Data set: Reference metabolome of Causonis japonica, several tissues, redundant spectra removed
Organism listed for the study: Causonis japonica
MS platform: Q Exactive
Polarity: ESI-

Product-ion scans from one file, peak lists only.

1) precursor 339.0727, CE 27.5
105.0336,2  133.0287,7  177.0188,100  178.0222,5  339.0724,12

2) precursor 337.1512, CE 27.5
59.0126,100  337.1507,3

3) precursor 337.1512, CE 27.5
59.0126,100

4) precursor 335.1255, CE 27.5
59.0126,89  80.0495,6  92.0496,3  94.0652,12  108.0446,15  113.0599,41  120.0447,9  122.0239,6  122.0604,4  124.0761,6  136.0398,3  138.0558,8  148.0403,6  150.0552,8  166.0505,87  167.0536,5  194.0459,5  210.0407,100  211.0439,4  215.1189,5  317.1129,5  335.1255,36

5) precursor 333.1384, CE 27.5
58.9949,13  75.0076,4  99.0077,6  102.9850,100  120.9956,8  133.0288,11  134.0367,7  135.0445,11  137.0237,4  147.0446,14  148.0524,53  150.0317,5  160.0162,4  161.0237,5  163.0065,6  163.0394,3  177.0190,5  178.0268,6  191.0348,12  192.0426,4  257.0817,4  275.0931,4

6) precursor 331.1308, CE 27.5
59.0127,3  96.0444,2  120.0446,9  136.0400,2  137.0476,4  138.0555,16  148.0398,40  165.0430,3  166.0505,100  167.0544,4  331.1303,32

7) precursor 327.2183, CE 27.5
57.0334,4  69.0334,4  85.0284,17  97.0286,2  97.0648,2  119.0859,1  125.0966,1  127.1120,2  137.0964,5  171.1022,36  172.1056,2  183.1388,2  185.1179,1  201.1134,1  209.1191,1  211.1338,9  212.1375,1  221.1187,2  229.1447,5  239.1292,1  291.1972,2  327.2182,100

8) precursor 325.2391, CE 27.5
57.0336,3  59.0126,21  71.0128,2  113.0965,3  121.1013,4  125.0961,2  139.1121,31  149.0965,2  151.1124,5  153.0911,3  155.1069,3  171.1024,30  177.1284,11  183.0119,4  183.1020,5  197.0276,7  209.1176,3  275.2025,11  293.2127,12  307.1933,3  307.2279,19  325.2386,100

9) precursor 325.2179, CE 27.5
59.0126,7  149.0966,92  150.0999,4  163.1123,100  164.1161,5  183.0118,17  325.2180,99

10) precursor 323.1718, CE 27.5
59.0126,100  263.1503,4

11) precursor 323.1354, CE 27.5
59.0126,100  71.0126,10  85.0283,4  89.0234,8  101.0236,8  113.0231,5  119.0340,4  161.0450,3  263.1139,3  323.1353,17

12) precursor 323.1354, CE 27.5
58.0047,3  59.0126,80  71.0127,40  72.9920,4  73.0282,3  78.9580,3  83.0127,2  85.0285,8  87.0079,2  89.0234,43  95.0129,2  101.0235,31  113.0236,16  117.0187,4  119.0341,21  131.0343,2  143.0343,3  149.0446,2  161.0237,7  161.0451,3  179.0562,4  323.1353,100

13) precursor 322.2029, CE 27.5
58.0286,2  59.0126,2  128.1073,7  130.0865,100  131.0901,2  322.2027,38

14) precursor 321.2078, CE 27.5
59.0126,82  71.0126,5  71.0491,100  73.0283,4  75.0076,5  81.0337,6  89.0231,4  95.0495,3  97.0649,5  109.0646,3  141.0169,4  151.1125,15  191.1438,5  193.1232,6  225.1497,6  233.1549,9  249.1501,10  263.1277,4  265.1818,6  289.1816,9  306.1851,13  321.2076,92

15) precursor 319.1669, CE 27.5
58.0286,6  59.0126,2  72.0080,4  82.0652,2  91.0543,9  112.0755,4  118.0653,2  126.0916,2  129.1026,62  130.1059,2  135.0446,2  147.0445,22  148.0475,2  153.1024,3  154.0868,9  164.0711,54  171.1134,46  233.1660,31  234.1687,2  275.1775,4  277.1555,2  319.1670,100

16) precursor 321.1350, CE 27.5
59.0126,9  71.0127,3  75.0076,4  97.0649,3  107.0492,2  108.0208,18  109.0287,7  119.0494,4  121.0287,13  134.0366,3  135.0445,34  145.0289,5  147.0445,13  148.0529,2  162.0315,2  163.0395,32  173.0240,6  191.0347,100  192.0419,19  205.0872,2  289.1089,3

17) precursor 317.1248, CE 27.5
72.9920,11  75.0076,100  87.0440,2  273.1349,66  274.1382,4  317.1248,16

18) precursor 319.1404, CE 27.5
59.0127,3  71.0126,2  72.9920,31  75.0076,24  243.1240,100  244.1269,7  257.1396,7  319.1404,96

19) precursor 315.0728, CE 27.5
71.0127,2  75.0075,4  85.0284,2  108.0207,94  109.0286,58  152.0108,61  153.0187,57  154.0220,2  315.0727,100

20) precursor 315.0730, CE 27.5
71.0127,3  85.0285,3  95.0129,2  108.0208,100  109.0288,36  123.0439,2  133.0287,2  145.0288,4  152.0109,60  153.0188,31  161.0240,3  163.0397,2  315.0727,61

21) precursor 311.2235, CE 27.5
57.0332,1  59.0127,4  71.0562,1  121.1012,2  123.0806,1  125.0965,3  127.1119,5  129.0908,1  139.1122,8  155.1073,2  171.1021,53  172.1056,2  183.1026,4  185.1176,8  197.1174,2  201.1126,10  211.1335,3  275.2009,5  293.2129,14  294.2152,2  311.2232,100

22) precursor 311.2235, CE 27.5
57.0333,4  59.0126,10  123.0803,2  125.0963,10  141.1275,3  149.0599,5  149.0965,5  170.0038,3  183.0117,76  184.0158,3  185.1181,30  197.0278,2  197.1177,5  249.2232,2  293.2130,100  294.2162,7  311.2245,5

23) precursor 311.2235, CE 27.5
57.0333,1  59.0126,2  97.0648,1  113.0963,3  121.1016,1  125.0964,2  127.1120,1  137.0964,1  139.1122,12  163.1126,2  165.1282,1  171.1022,20  172.1055,1  185.1170,2  201.1126,1  211.1346,2  249.2232,2  275.2016,2  293.2127,45  294.2162,5  311.2232,100

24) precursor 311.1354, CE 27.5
59.0126,100  71.0128,2  101.0238,2  135.0446,3  149.0085,2  149.0605,3  161.0454,2  179.0349,2  251.1137,4

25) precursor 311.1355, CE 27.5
59.0126,100  71.0126,9  73.0285,2  85.0285,3  101.0234,8  113.0234,3  149.0600,5  161.0450,9  251.1141,25

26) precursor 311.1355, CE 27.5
59.0126,100  71.0127,6  85.0286,4  101.0235,7  113.0236,3  149.0602,4  161.0448,7  251.1138,24

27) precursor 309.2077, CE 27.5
57.0333,3  69.0334,6  119.0855,16  125.0963,8  127.1118,4  135.0808,3  137.0965,29  151.1120,3  155.1071,5  167.1075,4  171.1022,100  172.1056,4  183.1031,4  185.1183,25  197.1182,8  201.1131,7  209.1551,4  213.1128,7  273.1870,10  291.1972,41  292.2007,3  309.2075,47

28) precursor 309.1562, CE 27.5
59.0126,100  249.1348,6

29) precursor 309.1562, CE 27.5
59.0126,100  70.0457,2  249.1347,6

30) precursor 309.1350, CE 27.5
59.0126,100  161.1329,8  205.1231,36  206.1267,3  249.1136,3

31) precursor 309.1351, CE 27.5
59.0126,100  71.0128,2  161.1330,12  193.0382,2  205.1232,38  206.1273,3  249.1126,5

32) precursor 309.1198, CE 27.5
55.0177,2  58.0048,2  59.0127,65  71.0127,31  72.9920,4  73.0284,2  83.0126,2  85.0284,6  87.0076,1  89.0234,31  95.0130,3  101.0235,23  101.0600,2  113.0235,13  117.0186,4  119.0341,15  129.0550,8  131.0344,1  143.0341,2  147.0658,9  161.0449,2  309.1197,100

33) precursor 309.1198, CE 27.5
58.0047,2  59.0126,54  71.0127,27  72.9920,2  73.0283,8  75.0075,2  83.0127,2  85.0284,6  87.0077,2  89.0234,29  95.0130,2  99.0078,1  101.0234,18  113.0235,12  117.0186,11  119.0341,13  129.0551,9  143.0342,1  147.0657,7  161.0446,2  179.0547,1  309.1196,100

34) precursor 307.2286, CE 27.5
59.0125,2  121.1181,1  161.0450,1  307.2284,100

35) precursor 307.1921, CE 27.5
57.0333,15  59.0126,19  71.0126,16  97.0648,26  111.0807,15  121.0649,11  125.0965,13  151.1122,29  153.0912,10  155.1067,12  163.1124,10  165.1279,39  171.1023,19  179.1066,10  181.1230,43  185.1182,31  191.1073,23  209.1182,100  245.1911,39  263.2020,10  289.1816,51  307.1920,84

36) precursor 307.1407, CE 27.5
59.0127,100  71.0127,13  72.9921,2  85.0286,3  89.0234,9  96.9592,3  101.0234,9  113.0238,4  119.0341,3  120.9957,24  127.0758,3  145.0867,10  160.0160,3  161.0237,2  161.0447,2  180.0348,6  307.1407,43

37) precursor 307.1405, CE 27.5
59.0127,41  71.0127,23  72.9921,2  73.0283,2  85.0285,5  87.0076,2  89.0234,20  99.0806,23  101.0236,15  113.0234,8  119.0341,7  127.0756,6  129.0913,2  141.0917,2  145.0865,62  146.0898,2  148.0523,2  177.0919,5  187.0973,2  205.0869,7  289.1114,2  307.1405,100

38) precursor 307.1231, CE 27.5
59.0126,4  74.9895,4  91.0211,2  93.0003,3  149.0089,2  159.0841,7  209.0128,3  223.0285,46  224.0287,4  291.0918,100  292.0934,10  307.1265,4

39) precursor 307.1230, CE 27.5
74.9896,4  91.0210,3  93.0003,3  149.0090,2  159.0841,7  209.0126,2  223.0284,48  224.0290,4  291.0916,100  292.0928,11  307.1237,5

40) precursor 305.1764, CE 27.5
59.0127,37  61.9871,6  71.0490,10  97.0647,7  99.0441,91  109.0648,4  123.0807,20  125.0599,10  135.0800,4  136.0522,5  141.0163,18  149.0970,6  193.1231,5  205.1233,7  219.1385,9  243.1760,39  244.1792,4  249.1502,4  269.1550,7  287.1659,71  288.1694,9  305.1764,100

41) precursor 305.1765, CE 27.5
59.0126,7  71.0491,47  81.0334,4  93.0335,3  95.0492,19  109.0650,19  111.0442,4  121.0652,6  147.0808,4  150.0678,3  161.0602,4  165.0915,14  189.1281,19  205.1593,10  233.1184,8  243.1759,12  249.1501,15  261.1860,3  269.1550,3  287.1659,90  288.1691,11  305.1764,100

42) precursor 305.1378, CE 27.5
59.0127,46  61.9871,6  69.0336,4  71.0128,4  75.0075,4  85.0285,4  108.0210,3  141.0162,14  160.0768,3  167.1074,3  179.1427,3  189.1285,3  195.1388,13  205.1236,10  209.1182,4  223.1339,100  224.1361,7  243.1756,3  245.1168,9  248.8487,3  287.1667,14  305.1375,13

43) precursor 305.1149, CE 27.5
82.0287,3  96.0444,4  122.0365,4  138.0553,100  139.0589,4  218.0697,2  233.0934,4  261.1246,10  305.1146,18

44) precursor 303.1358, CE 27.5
59.0127,35  71.0126,3  75.0076,4  107.0364,3  108.0446,19  122.0604,54  124.0760,54  136.0761,71  142.9979,3  155.1073,10  167.0585,5  168.0662,100  180.0663,9  199.0974,5  216.1394,5  217.1082,10  231.1147,3  243.1120,5  259.1451,5  285.0405,5  286.0443,4  303.1358,53

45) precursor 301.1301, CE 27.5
57.0334,3  58.0048,4  59.0126,100  87.0440,4  151.1123,2  169.1232,4  179.1071,3  239.1291,2  257.1399,33  258.1423,2  301.1300,20

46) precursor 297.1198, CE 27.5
58.0047,2  59.0127,100  71.0127,26  73.0283,4  85.0287,8  89.0234,23  101.0235,18  113.0236,13  119.0341,8  135.0656,7  161.0449,9  179.0557,5  237.0981,11  297.1197,18

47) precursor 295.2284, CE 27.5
59.0125,2  71.0632,1  125.0962,1  171.1021,32  172.1048,1  277.2177,44  278.2209,2  295.2283,100

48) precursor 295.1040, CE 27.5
58.0048,2  59.0126,47  71.0127,22  72.9919,3  73.0283,3  75.0077,5  83.0129,2  85.0284,9  87.0076,2  87.0440,3  89.0233,26  95.0128,2  97.0284,2  101.0235,19  113.0236,8  115.0392,10  119.0341,10  133.0499,11  161.0449,2  163.0396,2  237.0623,2  295.1041,100

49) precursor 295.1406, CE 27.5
59.0126,100  135.0444,2  207.0663,2  235.1190,5

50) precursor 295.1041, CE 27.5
58.0047,2  59.0126,66  71.0127,41  71.0490,2  72.9920,3  73.0284,2  75.0076,5  85.0284,9  87.0077,2  89.0234,35  95.0129,3  101.0235,21  103.0030,3  113.0235,13  115.0029,21  115.0393,10  119.0341,14  133.0499,9  161.0449,2  237.0622,2  251.0772,2  295.1041,100

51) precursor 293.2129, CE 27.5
57.0332,1  97.0650,1  123.0807,1  125.0964,4  141.1275,1  149.0965,2  185.1180,9  186.1213,1  197.1183,2  249.2224,1  293.2129,100

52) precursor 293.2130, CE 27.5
57.0334,4  59.0126,2  85.0644,1  97.0651,1  109.0653,1  113.0963,15  121.1011,1  125.0965,1  139.1122,2  141.0911,1  141.1271,1  149.0966,1  167.1068,2  171.1024,1  177.1293,1  179.1074,1  185.1181,2  195.1388,2  197.1180,1  249.2236,1  275.2022,3  293.2129,100

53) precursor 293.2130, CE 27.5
57.0334,4  59.0126,12  71.0128,4  89.0233,2  97.0649,1  113.0964,15  125.0963,1  139.1123,1  161.0449,1  167.1073,2  179.1077,1  185.1183,3  192.1150,1  195.1390,3  220.1470,7  221.1548,11  233.1036,2  236.1054,8  249.2222,2  251.1296,1  275.2022,1  293.2129,100

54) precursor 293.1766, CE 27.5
71.0127,9  177.0916,4  192.1152,7  205.1232,7  220.1468,51  221.1546,100  222.1582,6  236.1055,71  237.1095,5  293.1769,11

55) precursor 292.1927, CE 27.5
59.0127,6  156.1389,100  157.1421,4  200.1289,6  220.1475,3  221.1553,6  236.1057,5

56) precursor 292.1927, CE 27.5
59.0126,13  71.0127,4  89.0233,3  156.1388,100  157.1424,5  200.1289,6  220.1467,6  221.1548,14  233.1039,2  236.1054,8

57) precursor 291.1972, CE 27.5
59.0126,6  71.0126,3  97.0649,95  183.1386,3  193.1230,31  194.1286,3  211.1337,71  212.1371,5  247.2070,2  263.2029,4  273.1861,5  291.1972,100

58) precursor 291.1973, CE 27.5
57.0333,1  71.0993,1  83.0491,1  93.0700,1  97.0649,2  121.1015,15  122.1049,1  123.0808,1  125.0965,7  127.0761,1  141.1280,1  147.0807,1  185.1181,14  186.1214,1  197.1186,3  209.1188,1  211.1338,2  223.1337,1  247.1342,1  247.2071,1  273.1871,1  291.1974,100

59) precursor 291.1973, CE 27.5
57.0333,1  59.0125,2  69.0332,1  71.0491,5  83.0492,1  93.0334,1  97.0648,1  111.0807,8  113.0964,1  121.0288,1  125.0964,1  137.0966,1  165.1277,1  167.1073,1  177.1277,1  179.1073,1  195.1388,6  219.1383,1  235.1714,1  247.2066,3  273.1867,1  291.1972,100

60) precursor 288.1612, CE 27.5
59.0126,1  81.0335,1  93.0335,1  108.0209,1  108.0446,3  109.0287,3  121.0287,1  134.0240,37  135.0323,7  136.0397,34  137.0237,1  137.0431,1  147.0445,1  148.0398,1  149.0477,1  163.0394,1  176.0349,5  191.0349,2  288.1611,100

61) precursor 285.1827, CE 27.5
59.0126,100  83.0491,3  225.1611,11

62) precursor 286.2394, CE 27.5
59.0126,1  61.9872,1  70.0287,1  74.0600,2  117.0699,1  118.0501,1  240.2329,3  242.2128,1  268.2286,1  284.2224,1  286.2393,100

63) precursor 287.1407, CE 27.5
59.0126,2  120.0447,2  122.0604,3  124.0761,2  135.0684,2  138.0553,2  145.0526,3  149.0477,4  162.0551,3  163.0633,19  164.0350,4  164.0710,3  166.0505,10  167.0585,3  177.0426,6  181.0655,2  194.0455,7  195.0535,34  199.0762,3  243.0666,5  269.1294,2  287.1406,100
